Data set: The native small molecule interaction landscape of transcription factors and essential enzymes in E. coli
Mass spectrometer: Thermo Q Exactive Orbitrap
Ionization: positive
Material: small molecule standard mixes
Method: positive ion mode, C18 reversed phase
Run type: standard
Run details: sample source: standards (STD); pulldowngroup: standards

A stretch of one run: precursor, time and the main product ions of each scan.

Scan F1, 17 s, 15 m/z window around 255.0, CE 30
51.941   74%, 55.935   50%, 57.936   44%, 59.931   24%, 72.938   65%, 90.948   41%, 132.959   22%, 180.888   36%, 196.932   28%, 197.891   38%, 198.854   20%, 202.911   28%, 206.888   20%, 208.883   66%, 209.892   43%, 215.902   54%, 217.902   26%, 218.868   85%, 219.872   29%, 220.884   48%, 220.922   24%, 224.898   29%, 224.927   95%, 225.886   21%, 226.894   64%, 227.895   46%, 235.870   24%, 236.878   45%, 240.939   20%, 244.860   39%, 244.888   36%, 246.884   21%, 248.879   20%, 252.922   35%, 253.880   100%, 254.886   22%

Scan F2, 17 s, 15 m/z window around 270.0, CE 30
51.941   12%, 55.935   9%, 72.938   9%, 90.948   5%, 180.888   19%, 197.891   15%, 198.899   5%, 208.883   44%, 209.893   5%, 213.886   5%, 215.902   15%, 218.868   17%, 219.875   10%, 220.884   5%, 224.898   9%, 224.927   9%, 225.896   5%, 226.894   100%, 227.895   5%, 236.878   19%, 253.880   14%, 254.888   33%, 264.872   26%, 264.913   5%

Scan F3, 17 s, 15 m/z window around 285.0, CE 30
51.941   31%, 55.935   18%, 57.071   8%, 67.936   8%, 72.938   16%, 81.071   9%, 89.060   20%, 90.948   10%, 95.086   8%, 180.889   18%, 197.891   21%, 208.883   61%, 209.892   18%, 215.902   15%, 218.868   39%, 219.876   37%, 220.884   12%, 224.898   8%, 224.927   15%, 225.888   17%, 226.894   100%, 235.871   13%, 236.878   33%, 248.879   9%, 252.891   8%, 253.879   29%, 254.888   38%, 264.872   50%, 267.896   13%, 274.909   38%, 276.874   8%, 276.907   8%, 281.913   10%, 282.883   68%, 283.264   17%, 284.893   18%

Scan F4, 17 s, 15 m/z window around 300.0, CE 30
51.941   44%, 55.935   23%, 72.938   29%, 90.948   16%, 96.938   11%, 114.948   10%, 132.959   27%, 149.023   11%, 180.888   20%, 197.891   11%, 203.882   10%, 208.883   59%, 209.891   13%, 213.885   12%, 215.901   13%, 218.868   40%, 219.875   27%, 220.883   15%, 224.899   9%, 224.926   24%, 225.886   16%, 226.894   100%, 236.878   35%, 248.879   11%, 253.881   15%, 254.889   40%, 258.865   13%, 264.873   55%, 268.906   9%, 269.875   11%, 272.856   10%, 274.909   22%, 276.875   18%, 282.882   61%, 284.895   10%, 295.892   22%

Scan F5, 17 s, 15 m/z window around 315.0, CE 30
51.941   47%, 55.935   22%, 57.071   14%, 72.938   26%, 77.042   20%, 90.948   13%, 91.058   24%, 93.037   39%, 132.959   14%, 180.889   14%, 196.957   13%, 208.883   44%, 218.868   23%, 219.875   11%, 224.898   14%, 224.927   18%, 225.885   12%, 226.893   100%, 236.877   43%, 254.888   43%, 264.873   14%, 276.876   13%, 282.883   14%, 287.833   30%, 297.816   12%, 298.823   21%, 301.811   13%, 302.820   28%, 303.864   13%, 306.813   14%, 308.807   72%, 308.900   29%, 309.812   14%, 313.848   13%, 314.818   55%, 314.855   15%

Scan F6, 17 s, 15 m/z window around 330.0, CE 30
51.941   23%, 61.011   10%, 72.938   9%, 75.027   11%, 77.042   13%, 89.060   14%, 91.058   14%, 93.037   36%, 98.984   20%, 134.956   13%, 150.951   16%, 152.967   11%, 168.962   10%, 178.946   16%, 196.933   20%, 196.956   23%, 208.883   24%, 218.868   9%, 224.927   25%, 226.893   35%, 236.878   12%, 254.889   15%, 258.877   12%, 264.873   23%, 270.878   11%, 282.883   27%, 286.873   31%, 296.856   34%, 297.816   25%, 308.808   14%, 308.858   31%, 312.873   13%, 314.820   9%, 314.867   100%, 326.818   10%, 329.323   24%

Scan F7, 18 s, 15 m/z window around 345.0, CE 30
51.941   17%, 55.935   7%, 57.071   11%, 59.032   12%, 61.011   17%, 69.071   8%, 71.086   6%, 73.047   13%, 75.027   29%, 77.042   70%, 79.021   18%, 83.086   7%, 85.102   6%, 91.058   84%, 93.037   99%, 94.037   6%, 97.102   10%, 105.073   22%, 111.117   7%, 119.089   10%, 136.062   11%, 145.104   8%, 208.883   6%, 226.894   13%, 254.889   8%, 268.911   8%, 281.822   8%, 297.816   16%, 312.902   8%, 314.869   11%, 325.812   8%, 329.323   100%, 330.326   24%, 330.913   16%, 336.803   8%, 343.339   14%

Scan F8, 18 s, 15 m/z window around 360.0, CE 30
51.941   38%, 55.935   22%, 57.936   14%, 72.938   13%, 180.888   12%, 197.891   16%, 208.883   21%, 215.901   20%, 219.875   17%, 226.893   38%, 236.878   15%, 254.888   21%, 285.814   26%, 287.833   35%, 289.833   13%, 297.817   24%, 298.822   15%, 301.813   13%, 302.818   18%, 308.808   35%, 308.856   12%, 309.814   15%, 313.809   14%, 314.819   25%, 314.866   27%, 318.792   37%, 326.817   22%, 334.807   20%, 336.802   100%, 337.805   19%, 338.808   17%, 351.823   12%, 352.848   43%, 354.814   21%, 355.821   13%, 359.815   15%

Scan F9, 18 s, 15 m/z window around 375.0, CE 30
51.941   33%, 55.935   17%, 57.936   14%, 59.931   10%, 72.938   11%, 91.058   12%, 208.884   23%, 225.886   12%, 226.893   45%, 236.878   10%, 251.859   11%, 254.888   17%, 264.872   16%, 282.885   16%, 286.873   13%, 296.856   17%, 297.817   16%, 301.810   10%, 308.808   17%, 308.856   16%, 312.871   10%, 313.860   18%, 314.820   11%, 314.867   50%, 324.852   14%, 326.815   11%, 331.871   13%, 334.838   12%, 336.802   30%, 350.850   16%, 352.846   100%, 354.810   12%, 355.872   22%, 363.792   18%, 368.894   16%, 370.857   24%

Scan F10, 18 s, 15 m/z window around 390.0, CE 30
51.941   24%, 55.935   8%, 57.071   18%, 57.935   6%, 71.086   21%, 71.303   6%, 72.941   5%, 93.684   6%, 149.023   100%, 150.027   12%, 166.852   7%, 167.034   16%, 208.884   9%, 222.988   6%, 226.893   16%, 254.888   6%, 258.902   10%, 264.874   8%, 314.870   8%, 318.794   9%, 329.837   7%, 336.803   19%, 354.814   8%, 357.832   7%, 361.815   6%, 372.796   7%, 374.830   10%, 388.885   18%

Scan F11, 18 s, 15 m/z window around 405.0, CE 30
51.941   43%, 55.935   9%, 57.936   12%, 62.024   10%, 155.916   11%, 180.888   19%, 208.883   53%, 216.890   14%, 226.894   96%, 236.878   16%, 244.886   18%, 254.888   29%, 264.873   34%, 280.814   15%, 282.811   11%, 282.884   35%, 287.831   13%, 295.837   13%, 296.808   18%, 297.811   11%, 302.819   13%, 308.807   46%, 314.819   41%, 314.866   23%, 318.791   23%, 326.818   23%, 334.827   14%, 336.803   100%, 344.811   13%, 352.848   24%, 354.815   28%, 361.825   11%, 362.820   34%, 382.809   13%, 397.842   15%, 400.802   13%

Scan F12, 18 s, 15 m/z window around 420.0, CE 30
51.941   14%, 55.935   6%, 57.071   46%, 58.074   5%, 69.071   5%, 70.265   4%, 71.086   100%, 83.982   5%, 85.102   49%, 86.739   5%, 98.064   4%, 119.194   5%, 127.148   16%, 146.117   5%, 149.023   91%, 150.027   11%, 167.033   6%, 189.491   5%, 192.095   5%, 208.884   11%, 215.902   6%, 220.003   5%, 226.894   15%, 234.900   6%, 275.162   8%, 293.175   7%, 308.808   10%, 336.802   12%, 352.845   6%, 413.290   7%, 413.783   7%, 417.836   6%
